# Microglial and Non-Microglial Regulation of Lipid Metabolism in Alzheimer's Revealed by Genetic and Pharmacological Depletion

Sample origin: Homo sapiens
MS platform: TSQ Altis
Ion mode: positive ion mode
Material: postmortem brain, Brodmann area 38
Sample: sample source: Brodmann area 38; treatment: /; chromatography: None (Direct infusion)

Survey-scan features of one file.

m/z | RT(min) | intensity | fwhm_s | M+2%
594.2 | 0.15 | 1.5e6 | 8 | -
358.2 | 0.28 | 1.8e6 | 11 | -
346.2 | 0.31 | 1.7e6 | 3 | -
342.2 | 0.33 | 1.6e6 | 3 | -
461.5 | 0.35 | 8.9e5 | 12 | -
476.7 | 0.40 | 9.8e5 | 11 | -
476.8 | 0.63 | 8.1e5 | 11 | -
505.7 | 0.64 | 1.3e6 | 6 | -
595.7 | 0.68 | 6.2e5 | 7 | -
595.1 | 0.71 | 1.3e6 | 9 | -
461.4 | 0.73 | 8.1e5 | 16 | -
550.2 | 0.76 | 1.4e6 | 7 | -
454.1 | 0.87 | 6.5e5 | 3 | -
440.6 | 0.95 | 2.9e5 | 6 | -
